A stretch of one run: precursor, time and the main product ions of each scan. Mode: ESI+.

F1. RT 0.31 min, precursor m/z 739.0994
mass = [101.0574, 118.0844, 423.1391, 622.0292, 623.0278];
RelativeIntensity = [0.05, 0.47, 0.06, 1.00, 0.10];

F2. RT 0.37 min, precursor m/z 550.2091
mass = [97.0271, 102.0522, 104.0513, 133.0300, 134.0344, 135.0274, 150.0561, 151.0584, 152.0520, 423.1507];
RelativeIntensity = [0.03, 0.05, 0.36, 0.41, 0.03, 0.03, 1.00, 0.06, 0.07, 0.03];

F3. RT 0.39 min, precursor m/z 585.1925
mass = [202.0475, 211.0523, 220.0581, 229.0612, 292.0780, 301.0836, 405.1356, 406.1358, 567.1834, 585.1998];
RelativeIntensity = [0.02, 0.03, 0.04, 0.01, 0.02, 0.10, 0.16, 0.03, 0.01, 1.00];

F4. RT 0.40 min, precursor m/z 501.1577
mass = [220.0576, 261.0913, 263.1075, 275.0238, 292.0774, 301.0846, 302.0863, 335.0402, 455.0854, 501.1649];
RelativeIntensity = [0.10, 0.12, 0.10, 0.05, 0.16, 1.00, 0.10, 0.27, 0.06, 0.08];

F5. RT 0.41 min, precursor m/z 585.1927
mass = [211.0525, 220.0583, 271.0708, 292.0824, 301.0836, 365.1000, 405.1353, 406.1383, 423.1518, 585.2003];
RelativeIntensity = [0.02, 0.06, 0.02, 0.02, 0.08, 0.02, 0.22, 0.03, 0.01, 1.00];

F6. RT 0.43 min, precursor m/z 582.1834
mass = [143.0692, 203.0870, 301.0849, 302.0858, 382.1129];
RelativeIntensity = [0.23, 0.34, 1.00, 0.22, 0.49];

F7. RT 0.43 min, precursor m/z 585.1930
mass = [220.0558, 301.0817, 365.1026, 405.1359, 406.1385, 585.1996];
RelativeIntensity = [0.04, 0.03, 0.03, 0.15, 0.03, 1.00];

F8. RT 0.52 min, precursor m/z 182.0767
mass = [65.0380, 77.0378, 91.0529, 92.0563, 95.0479, 105.0430, 107.0475, 119.0474, 123.0420, 136.0737];
RelativeIntensity = [0.06, 0.21, 1.00, 0.07, 0.31, 0.09, 0.26, 0.21, 0.10, 0.13];

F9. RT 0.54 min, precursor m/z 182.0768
mass = [65.0380, 77.0378, 91.0530, 92.0562, 95.0477, 105.0430, 107.0476, 119.0477, 123.0422, 136.0733];
RelativeIntensity = [0.09, 0.23, 1.00, 0.07, 0.33, 0.10, 0.29, 0.18, 0.08, 0.07];

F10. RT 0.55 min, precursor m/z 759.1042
mass = [121.0626, 138.0895, 622.0286, 623.0300];
RelativeIntensity = [0.32, 0.24, 1.00, 0.16];

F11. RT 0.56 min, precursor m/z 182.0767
mass = [65.0383, 77.0379, 91.0531, 92.0565, 95.0477, 105.0434, 107.0476, 119.0473, 123.0421, 136.0742];
RelativeIntensity = [0.09, 0.23, 1.00, 0.06, 0.28, 0.12, 0.29, 0.19, 0.09, 0.07];

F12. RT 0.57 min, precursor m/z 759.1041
mass = [121.0628, 122.0667, 138.0896, 622.0295, 623.0318];
RelativeIntensity = [0.41, 0.04, 0.21, 1.00, 0.12];

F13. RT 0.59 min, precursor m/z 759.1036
mass = [121.0625, 122.0655, 138.0894, 622.0291, 623.0327, 624.0302];
RelativeIntensity = [0.33, 0.04, 0.19, 1.00, 0.14, 0.02];

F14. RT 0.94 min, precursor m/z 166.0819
mass = [77.0375, 79.0536, 91.0527, 93.0687, 95.0478, 103.0529, 104.0554, 105.0433, 119.0715, 120.0792];
RelativeIntensity = [0.49, 0.09, 0.21, 0.05, 0.15, 1.00, 0.07, 0.23, 0.05, 0.36];

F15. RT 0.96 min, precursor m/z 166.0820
mass = [77.0376, 79.0532, 91.0529, 93.0684, 95.0479, 102.0447, 103.0526, 104.0558, 105.0431, 120.0789];
RelativeIntensity = [0.44, 0.08, 0.22, 0.06, 0.12, 0.04, 1.00, 0.08, 0.18, 0.38];

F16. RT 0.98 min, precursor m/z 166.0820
mass = [77.0376, 79.0533, 91.0530, 93.0686, 95.0479, 102.0443, 103.0527, 104.0556, 105.0432, 120.0789];
RelativeIntensity = [0.40, 0.08, 0.22, 0.05, 0.11, 0.04, 1.00, 0.07, 0.18, 0.38];

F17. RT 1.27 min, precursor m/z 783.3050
mass = [97.0261, 143.0685, 144.0716, 145.0476, 163.0576, 185.0815, 203.0895, 204.0958, 221.1009, 222.1049];
RelativeIntensity = [0.18, 1.00, 0.22, 0.13, 0.08, 0.15, 0.54, 0.07, 0.29, 0.12];

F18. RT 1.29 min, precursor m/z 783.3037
mass = [97.0284, 117.0543, 143.0686, 144.0717, 145.0473, 185.0802, 203.0902, 204.0925, 221.0988, 222.1029];
RelativeIntensity = [0.25, 0.08, 1.00, 0.05, 0.08, 0.16, 0.33, 0.05, 0.40, 0.05];

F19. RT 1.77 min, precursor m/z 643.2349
mass = [240.0764, 300.0925, 321.1002, 330.1022, 463.1805, 481.2010, 487.3429, 602.0241, 643.2437];
RelativeIntensity = [0.02, 0.02, 0.02, 0.11, 0.03, 0.01, 0.01, 0.02, 1.00];

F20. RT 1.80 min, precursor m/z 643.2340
mass = [321.1001, 330.1050, 331.1086, 423.1425, 500.9623, 583.2101, 602.0187, 625.2249, 640.1556, 643.2423];
RelativeIntensity = [0.04, 0.10, 0.02, 0.02, 0.01, 0.02, 0.01, 0.02, 0.01, 1.00];

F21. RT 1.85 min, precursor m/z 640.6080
mass = [330.1046, 330.6050];
RelativeIntensity = [1.00, 0.41];

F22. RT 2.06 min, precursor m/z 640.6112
mass = [330.1013];
RelativeIntensity = [1.00];

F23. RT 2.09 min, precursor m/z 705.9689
mass = [84.9132, 248.1116, 437.1317, 539.1652, 540.1571, 569.1791, 602.0212, 622.0210, 644.0085, 645.0247];
RelativeIntensity = [0.06, 0.05, 0.05, 0.69, 0.13, 0.05, 0.05, 0.08, 1.00, 0.08];

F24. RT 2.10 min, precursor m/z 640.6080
mass = [143.0698, 249.0846, 299.0885, 300.0898, 330.1101, 423.1408, 446.7975, 503.1474, 583.2234];
RelativeIntensity = [0.19, 0.22, 0.15, 0.18, 1.00, 0.17, 0.22, 0.15, 0.20];

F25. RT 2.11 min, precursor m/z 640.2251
mass = [143.0669, 221.0964, 321.0986, 330.1040, 331.1178, 332.1100, 602.0157];
RelativeIntensity = [0.08, 0.07, 0.08, 1.00, 0.07, 0.10, 0.08];

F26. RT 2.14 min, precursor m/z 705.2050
mass = [325.0588, 337.0785, 463.1085, 539.1636, 540.1732, 541.1665, 643.2516, 644.0148, 645.0143, 645.2300];
RelativeIntensity = [0.04, 0.05, 0.05, 1.00, 0.25, 0.04, 0.11, 0.18, 0.07, 0.04];

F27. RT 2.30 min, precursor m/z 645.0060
mass = [463.1728, 464.1749, 467.9493, 643.2426, 645.0150];
RelativeIntensity = [0.07, 0.05, 0.04, 1.00, 0.05];

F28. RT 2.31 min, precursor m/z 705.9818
mass = [539.1619, 644.0096, 645.0152, 646.0166, 705.9719];
RelativeIntensity = [0.13, 1.00, 0.10, 0.07, 0.08];

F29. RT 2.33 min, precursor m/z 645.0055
mass = [400.9818, 463.1791, 464.1836, 643.2429, 645.0092];
RelativeIntensity = [0.03, 0.13, 0.03, 1.00, 0.04];

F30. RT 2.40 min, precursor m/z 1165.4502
mass = [143.0692, 185.0759, 203.0872, 221.1003, 222.1043, 383.1543, 384.1574, 385.1621, 441.1957, 603.2460];
RelativeIntensity = [0.39, 0.09, 0.25, 1.00, 0.11, 0.74, 0.14, 0.07, 0.07, 0.20];

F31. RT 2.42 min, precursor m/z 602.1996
mass = [143.0725, 283.0659, 301.0821, 321.1024, 330.1021, 402.1406, 411.1330, 412.1395, 492.1643, 602.2062];
RelativeIntensity = [0.15, 0.08, 0.19, 0.24, 0.10, 0.09, 0.53, 0.09, 0.11, 1.00];

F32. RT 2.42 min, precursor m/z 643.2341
mass = [139.0308, 301.1318, 330.1057, 421.1039, 463.1833, 464.1835, 583.2148, 643.2421];
RelativeIntensity = [0.03, 0.04, 0.06, 0.04, 0.13, 0.03, 0.03, 1.00];

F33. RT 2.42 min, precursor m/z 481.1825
mass = [140.0666, 179.0397, 196.0594, 261.0893, 262.1046, 309.9725, 421.1509];
RelativeIntensity = [0.19, 0.21, 0.24, 1.00, 0.22, 0.25, 0.36];

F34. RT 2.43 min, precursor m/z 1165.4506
mass = [143.0683, 144.0714, 163.0558, 185.0761, 203.0921, 221.0999, 383.1526, 384.1618, 441.1958, 545.2084];
RelativeIntensity = [0.42, 0.08, 0.08, 0.10, 0.21, 1.00, 0.56, 0.09, 0.08, 0.10];

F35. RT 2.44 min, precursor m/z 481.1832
mass = [229.0690, 243.0855, 261.0919, 421.1685, 481.1888];
RelativeIntensity = [0.02, 0.06, 0.28, 0.04, 1.00];

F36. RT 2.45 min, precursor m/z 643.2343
mass = [301.1231, 330.1016, 335.0869, 463.1750, 464.1819, 643.2405];
RelativeIntensity = [0.05, 0.10, 0.04, 0.17, 0.06, 1.00];

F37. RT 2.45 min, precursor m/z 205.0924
mass = [91.0524, 115.0522, 117.0560, 118.0631, 130.0641, 132.0783, 142.0625, 143.0718, 144.0788, 146.0579];
RelativeIntensity = [0.26, 0.64, 0.48, 1.00, 0.28, 0.26, 0.23, 0.66, 0.22, 0.44];

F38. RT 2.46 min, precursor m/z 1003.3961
mass = [143.0684, 145.0473, 185.0801, 203.0891, 221.0991, 222.1053, 279.1400, 280.1455, 383.1571, 441.1938];
RelativeIntensity = [1.00, 0.13, 0.16, 0.69, 0.97, 0.16, 0.33, 0.12, 0.42, 0.13];

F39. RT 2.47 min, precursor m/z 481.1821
mass = [243.0820, 261.0925, 262.0940, 301.1205, 481.1870];
RelativeIntensity = [0.05, 0.83, 0.07, 0.02, 1.00];

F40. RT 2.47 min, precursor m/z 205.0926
mass = [91.0519, 115.0522, 117.0553, 118.0629, 130.0630, 132.0786, 142.0642, 143.0699, 144.0777, 146.0576];
RelativeIntensity = [0.34, 0.41, 0.30, 1.00, 0.23, 0.24, 0.27, 0.48, 0.24, 0.11];

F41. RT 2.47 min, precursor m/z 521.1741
mass = [283.0785, 301.0832, 321.0999, 322.1035, 330.1052, 411.1312, 431.6528, 440.1489, 481.1136, 521.1780];
RelativeIntensity = [0.09, 0.18, 0.64, 0.10, 0.23, 0.18, 0.11, 0.09, 0.12, 1.00];

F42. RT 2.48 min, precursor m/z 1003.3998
mass = [97.0278, 143.0678, 144.0715, 185.0783, 203.0888, 221.0998, 222.1035, 279.1408, 325.1127, 383.1521];
RelativeIntensity = [0.10, 0.85, 0.07, 0.17, 0.48, 1.00, 0.07, 0.14, 0.09, 0.29];

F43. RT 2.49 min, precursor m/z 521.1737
mass = [240.0735, 249.0850, 301.0841, 312.0928, 321.1006, 330.1033, 411.1328, 431.1484, 481.1259, 521.1797];
RelativeIntensity = [0.08, 0.07, 0.20, 0.06, 0.83, 0.22, 0.13, 0.19, 0.09, 1.00];

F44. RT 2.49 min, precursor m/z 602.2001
mass = [97.0282, 143.0686, 203.0880, 221.1029, 321.0995, 402.1237, 411.1310, 492.1608, 512.1699, 602.2054];
RelativeIntensity = [0.13, 0.23, 0.09, 0.11, 0.22, 0.14, 0.40, 0.10, 0.18, 1.00];

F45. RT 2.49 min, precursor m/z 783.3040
mass = [85.0273, 97.0288, 111.0430, 143.0677, 185.0793, 186.0798, 203.0896, 204.0934, 221.0987, 222.1037];
RelativeIntensity = [0.19, 0.19, 0.29, 0.54, 0.43, 0.16, 1.00, 0.15, 0.82, 0.10];

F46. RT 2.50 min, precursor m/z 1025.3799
mass = [203.0896, 411.1294, 603.2289, 643.2511, 1022.3768];
RelativeIntensity = [0.64, 1.00, 0.90, 0.93, 0.80];

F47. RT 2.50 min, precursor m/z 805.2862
mass = [204.0806, 636.1374, 644.0094, 805.2955];
RelativeIntensity = [0.05, 0.05, 0.07, 1.00];

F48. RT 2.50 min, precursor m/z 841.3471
mass = [113.0575, 127.0400, 143.0683, 144.0716, 155.0692, 185.0796, 203.0892, 204.0917, 221.0998, 279.1440];
RelativeIntensity = [0.12, 0.07, 1.00, 0.09, 0.27, 0.34, 0.66, 0.12, 0.35, 0.29];

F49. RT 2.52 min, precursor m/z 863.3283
mass = [244.0979, 521.1758, 701.2170, 702.2166, 706.5104, 863.3379];
RelativeIntensity = [0.05, 0.05, 0.14, 0.06, 0.05, 1.00];

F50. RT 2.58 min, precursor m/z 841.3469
mass = [97.0268, 143.0680, 144.0693, 145.0482, 173.0798, 185.0774, 203.0897, 204.0932, 221.0993, 279.1396];
RelativeIntensity = [0.19, 1.00, 0.07, 0.09, 0.08, 0.15, 0.45, 0.05, 0.28, 0.07];

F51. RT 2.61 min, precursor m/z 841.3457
mass = [85.0266, 97.0263, 113.0589, 143.0688, 144.0719, 185.0803, 203.0892, 204.0924, 221.1006, 279.1429];
RelativeIntensity = [0.06, 0.24, 0.06, 1.00, 0.05, 0.19, 0.52, 0.05, 0.50, 0.06];

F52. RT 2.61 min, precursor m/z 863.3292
mass = [143.0683, 204.0895, 221.1002, 383.1596, 440.1465, 441.1378, 521.1779, 863.3361];
RelativeIntensity = [0.04, 0.03, 0.03, 0.03, 0.03, 0.03, 0.04, 1.00];

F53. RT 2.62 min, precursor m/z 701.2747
mass = [85.0281, 97.0286, 143.0667, 144.0711, 243.0811, 566.4532, 567.1821, 644.0118, 683.2827, 701.2813];
RelativeIntensity = [0.06, 0.09, 0.05, 0.07, 0.06, 0.06, 0.06, 0.19, 0.05, 1.00];

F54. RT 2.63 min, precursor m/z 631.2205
mass = [75.0476, 321.1010, 350.1202, 411.1281, 440.1511, 440.6614, 499.0630, 522.1914, 541.6896, 631.2275];
RelativeIntensity = [0.05, 0.07, 0.08, 0.05, 0.11, 0.08, 0.06, 0.05, 0.06, 1.00];

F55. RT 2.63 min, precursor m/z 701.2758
mass = [143.0662, 321.0908, 359.1259, 582.2833, 644.0120, 701.2853];
RelativeIntensity = [0.08, 0.06, 0.05, 0.04, 0.15, 1.00];

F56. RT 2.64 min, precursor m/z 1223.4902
mass = [143.0677, 203.0892, 204.0914, 221.1005, 279.1405, 383.1519, 384.1568, 441.1951, 603.2489, 604.2462];
RelativeIntensity = [0.30, 0.29, 0.13, 1.00, 0.40, 0.68, 0.17, 0.50, 0.24, 0.14];

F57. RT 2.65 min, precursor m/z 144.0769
mass = [89.0370, 90.0449, 91.0533, 115.0524, 116.0583, 117.0557, 127.0510, 128.0488, 142.0625, 144.0779];
RelativeIntensity = [0.25, 0.21, 0.42, 1.00, 0.17, 0.64, 0.10, 0.11, 0.18, 0.18];

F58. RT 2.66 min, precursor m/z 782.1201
mass = [143.0716, 144.0787, 145.0822, 161.1053, 162.1067, 622.0319, 623.0355];
RelativeIntensity = [0.03, 1.00, 0.08, 0.34, 0.03, 0.17, 0.03];

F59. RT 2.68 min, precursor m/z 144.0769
mass = [89.0371, 90.0455, 91.0530, 115.0523, 116.0575, 117.0553, 127.0524, 128.0498, 142.0629, 144.0770];
RelativeIntensity = [0.28, 0.13, 0.49, 1.00, 0.21, 0.43, 0.09, 0.08, 0.20, 0.12];

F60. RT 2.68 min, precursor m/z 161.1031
mass = [89.0378, 90.0435, 91.0532, 115.0522, 117.0574, 127.0512, 142.0632, 143.0706, 144.0781, 155.0582];
RelativeIntensity = [0.14, 0.14, 0.41, 1.00, 0.55, 0.18, 0.15, 0.93, 0.83, 0.21];

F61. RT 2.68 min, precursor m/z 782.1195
mass = [144.0786, 145.0814, 161.1049, 162.1102, 622.0265];
RelativeIntensity = [1.00, 0.11, 0.26, 0.03, 0.13];

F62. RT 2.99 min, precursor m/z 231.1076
mass = [117.0577, 130.0625, 143.0705, 144.0741, 146.0576, 156.0774, 157.0841, 158.0937, 167.0715, 168.0781];
RelativeIntensity = [0.12, 0.25, 1.00, 0.14, 0.14, 0.21, 0.10, 0.79, 0.13, 0.30];

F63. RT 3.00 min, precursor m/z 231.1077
mass = [118.0636, 130.0638, 143.0708, 144.0747, 154.0623, 156.0786, 158.0939, 167.0703, 168.0782, 169.0830];
RelativeIntensity = [0.13, 0.27, 1.00, 0.12, 0.15, 0.19, 0.50, 0.11, 0.30, 0.08];

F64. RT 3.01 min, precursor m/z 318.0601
mass = [80.0479, 81.0684, 84.0792, 102.0911, 103.0921, 108.0429, 109.0489, 159.1109, 169.0166, 170.0151];
RelativeIntensity = [0.08, 0.03, 0.05, 0.11, 0.04, 1.00, 0.09, 0.04, 0.35, 0.03];

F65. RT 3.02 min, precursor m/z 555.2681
mass = [125.0704, 167.0792, 184.1076, 201.1196, 212.1010, 213.1037, 230.1107, 310.1357, 327.1631, 328.1611];
RelativeIntensity = [0.09, 0.08, 0.09, 0.19, 1.00, 0.11, 0.09, 0.11, 0.51, 0.09];

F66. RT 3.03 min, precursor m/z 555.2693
mass = [70.0642, 167.0791, 184.1072, 201.1237, 212.1007, 213.0822, 213.1023, 230.1146, 310.1346, 327.1639];
RelativeIntensity = [0.14, 0.15, 0.13, 0.18, 1.00, 0.12, 0.17, 0.19, 0.12, 0.43];

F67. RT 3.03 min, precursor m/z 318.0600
mass = [70.0635, 80.0480, 84.9591, 102.0909, 108.0424, 109.0486, 110.0678, 141.0204, 169.0158, 170.0184];
RelativeIntensity = [0.08, 0.18, 0.10, 0.11, 1.00, 0.17, 0.06, 0.07, 0.46, 0.08];

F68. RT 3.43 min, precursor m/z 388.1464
mass = [148.0480, 148.0854, 149.0512, 176.0804, 177.0785, 198.1228, 287.8126, 306.0892, 312.9048];
RelativeIntensity = [0.42, 0.17, 0.07, 1.00, 0.07, 0.06, 0.05, 0.05, 0.05];

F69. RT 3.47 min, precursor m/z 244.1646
mass = [107.0493, 129.0687, 133.0647, 145.0618, 157.0623, 158.0656, 159.0781, 199.1091, 200.1142, 201.1237];
RelativeIntensity = [0.09, 0.09, 0.40, 0.30, 1.00, 0.14, 0.19, 0.75, 0.13, 0.12];

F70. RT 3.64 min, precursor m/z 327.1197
mass = [269.0596, 274.1202, 275.1281, 276.1335, 283.0726, 295.0737, 296.0831, 297.0671, 298.0990, 310.0944];
RelativeIntensity = [0.09, 0.34, 1.00, 0.12, 0.12, 0.14, 0.08, 0.09, 0.15, 0.14];

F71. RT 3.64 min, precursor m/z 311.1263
mass = [258.1255, 259.1329, 260.1370, 267.0795, 278.0758, 279.0819, 280.0838, 282.1028, 284.0994, 294.1042];
RelativeIntensity = [0.54, 1.00, 0.10, 0.12, 0.08, 0.19, 0.10, 0.34, 0.10, 0.17];

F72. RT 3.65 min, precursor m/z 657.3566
mass = [441.1198, 592.9947];
RelativeIntensity = [1.00, 0.85];

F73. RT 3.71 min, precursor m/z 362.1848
mass = [280.9904, 338.1682, 359.6863, 359.7498, 360.1800];
RelativeIntensity = [0.76, 0.91, 1.00, 0.65, 0.99];

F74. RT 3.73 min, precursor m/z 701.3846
mass = [396.1878, 475.2919, 644.0121, 701.3923];
RelativeIntensity = [0.03, 0.03, 0.06, 1.00];

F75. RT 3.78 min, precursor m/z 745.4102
mass = [115.0323, 283.1419, 417.1731, 668.8681, 745.4189];
RelativeIntensity = [0.04, 0.05, 0.05, 0.05, 1.00];

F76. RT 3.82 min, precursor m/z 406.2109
mass = [89.0586, 130.0667, 133.0851, 166.0866, 202.1078, 403.7064, 406.2156];
RelativeIntensity = [0.07, 0.05, 0.06, 0.05, 0.05, 0.09, 1.00];

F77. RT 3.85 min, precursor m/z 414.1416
mass = [86.0932, 151.0376, 172.0923, 221.1042, 222.1063, 247.1214, 248.1222, 269.0750, 366.1786, 388.9073];
RelativeIntensity = [0.04, 0.02, 0.04, 1.00, 0.12, 0.15, 0.05, 0.06, 0.08, 0.02];

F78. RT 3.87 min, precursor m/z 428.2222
mass = [90.9745, 133.0872, 158.9608, 169.0807, 304.1318, 318.9166, 356.9129, 425.7203, 426.2229, 428.2278];
RelativeIntensity = [0.03, 0.04, 0.03, 0.03, 0.03, 0.03, 0.04, 0.04, 0.06, 1.00];

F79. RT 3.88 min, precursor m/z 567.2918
mass = [133.0843, 339.1640, 342.1961, 481.9217, 564.2876, 565.2925, 567.2991];
RelativeIntensity = [0.05, 0.27, 0.04, 0.05, 0.17, 0.07, 1.00];

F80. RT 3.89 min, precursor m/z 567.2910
mass = [120.0789, 133.0821, 231.1722, 271.0582, 272.0586, 320.1209, 362.9198, 564.2972, 564.7855, 567.2990];
RelativeIntensity = [0.04, 0.05, 0.03, 0.28, 0.04, 0.04, 0.03, 0.05, 0.11, 1.00];

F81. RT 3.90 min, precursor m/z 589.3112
mass = [305.1522, 362.1712, 412.9871, 542.8502, 586.2988, 586.8026, 589.3109];
RelativeIntensity = [0.04, 0.11, 0.05, 0.05, 0.05, 0.09, 1.00];

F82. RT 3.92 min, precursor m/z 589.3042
mass = [89.0578, 187.1048, 215.0996, 247.1406, 362.1703, 433.2442, 586.3121, 586.8110, 587.3079, 589.3110];
RelativeIntensity = [0.05, 0.04, 0.10, 0.06, 0.11, 0.07, 0.08, 0.10, 0.04, 1.00];

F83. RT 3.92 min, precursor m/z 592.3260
mass = [120.0800, 187.1045, 215.0996, 219.1464, 247.1411, 362.1691, 573.1445, 589.3090, 589.8135, 590.3076];
RelativeIntensity = [0.23, 0.12, 0.08, 0.21, 0.09, 0.32, 0.06, 1.00, 0.26, 0.15];

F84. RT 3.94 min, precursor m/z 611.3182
mass = [481.0362, 506.3837, 608.3167, 608.8099, 609.3033, 609.8135, 611.3249];
RelativeIntensity = [0.03, 0.02, 0.17, 0.05, 0.03, 0.04, 1.00];

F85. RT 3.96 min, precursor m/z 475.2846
mass = [70.0642, 72.0789, 104.0531, 120.0793, 121.0866, 219.1501, 229.1541, 230.1557, 247.1401, 472.2575];
RelativeIntensity = [0.17, 0.07, 0.04, 0.42, 0.05, 0.11, 1.00, 0.12, 0.05, 0.06];

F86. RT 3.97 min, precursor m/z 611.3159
mass = [89.0590, 133.0822, 158.9625, 177.1092, 479.3896, 608.3217, 611.3242];
RelativeIntensity = [0.13, 0.09, 0.05, 0.07, 0.04, 0.13, 1.00];

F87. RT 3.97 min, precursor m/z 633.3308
mass = [133.0844, 177.1075, 462.8943, 561.0576, 612.8307, 630.3236, 630.8297, 633.3391];
RelativeIntensity = [0.08, 0.06, 0.05, 0.05, 0.06, 0.26, 0.23, 1.00];

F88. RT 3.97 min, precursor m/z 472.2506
mass = [70.0663, 120.0782, 219.1467, 229.1537, 230.1569, 245.1279, 247.1427, 376.2210, 388.4171, 472.2517];
RelativeIntensity = [0.09, 0.05, 0.17, 1.00, 0.04, 0.04, 0.11, 0.04, 0.04, 0.15];

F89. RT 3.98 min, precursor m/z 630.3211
mass = [572.9032];
RelativeIntensity = [1.00];

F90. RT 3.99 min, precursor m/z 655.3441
mass = [133.0834, 287.1467, 331.1809, 371.2213, 556.7597, 652.3492, 652.8372, 653.3359, 655.3504];
RelativeIntensity = [0.05, 0.06, 0.05, 0.05, 0.05, 0.08, 0.11, 0.12, 1.00];

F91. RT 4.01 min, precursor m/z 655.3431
mass = [133.0843, 283.1706, 324.0305, 414.2106, 496.8489, 622.0293, 652.3439, 652.8421, 653.3333, 655.3504];
RelativeIntensity = [0.06, 0.03, 0.02, 0.03, 0.02, 0.03, 0.15, 0.12, 0.05, 1.00];

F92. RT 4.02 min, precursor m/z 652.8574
mass = [89.0605, 133.0834, 437.2419, 473.7997];
RelativeIntensity = [0.37, 1.00, 0.29, 0.24];

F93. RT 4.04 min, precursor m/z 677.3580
mass = [622.0254, 674.3602, 674.8585, 675.3622, 677.3644];
RelativeIntensity = [0.06, 0.07, 0.14, 0.04, 1.00];

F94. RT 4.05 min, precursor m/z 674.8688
mass = [133.0845, 177.1109, 671.3960];
RelativeIntensity = [1.00, 0.94, 0.77];

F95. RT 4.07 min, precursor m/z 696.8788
mass = [89.0594, 133.0823, 177.1096, 239.1506, 327.2005, 551.7495, 569.3107, 696.8683];
RelativeIntensity = [0.39, 0.66, 0.44, 0.35, 0.43, 0.35, 0.52, 1.00];

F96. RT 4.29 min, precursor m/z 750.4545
mass = [102.0889, 123.0789, 127.0734, 133.0839, 144.0999, 145.1027, 307.1860, 339.2152, 381.2230, 413.2497];
RelativeIntensity = [0.12, 0.05, 0.12, 0.04, 1.00, 0.07, 0.06, 0.05, 0.06, 0.04];

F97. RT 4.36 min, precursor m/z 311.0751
mass = [92.0481, 108.0431, 141.0506, 154.0578, 155.0652, 156.0098, 156.0740, 157.0782, 173.0551, 245.1023];
RelativeIntensity = [0.48, 0.60, 0.09, 0.12, 0.05, 0.24, 1.00, 0.06, 0.12, 0.05];

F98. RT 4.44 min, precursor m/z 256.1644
mass = [141.0688, 152.0600, 153.0631, 165.0678, 166.0746, 167.0831, 168.0866];
RelativeIntensity = [0.02, 0.47, 0.07, 0.51, 0.25, 1.00, 0.13];

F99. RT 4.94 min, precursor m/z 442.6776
mass = [121.0975, 135.1115, 261.0291, 272.0648, 279.0372, 303.0409, 422.1686, 422.6665, 423.1721, 431.1779];
RelativeIntensity = [0.07, 0.06, 0.09, 0.10, 0.14, 0.07, 1.00, 0.25, 0.08, 0.07];

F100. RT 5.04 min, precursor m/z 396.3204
mass = [171.1116, 232.9382, 378.3097, 396.3241];
RelativeIntensity = [0.02, 0.02, 0.02, 1.00];

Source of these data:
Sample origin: Homo sapiens
Instrument: maXis
Sample: material: feces; clinical group: Crohn's disease
Title: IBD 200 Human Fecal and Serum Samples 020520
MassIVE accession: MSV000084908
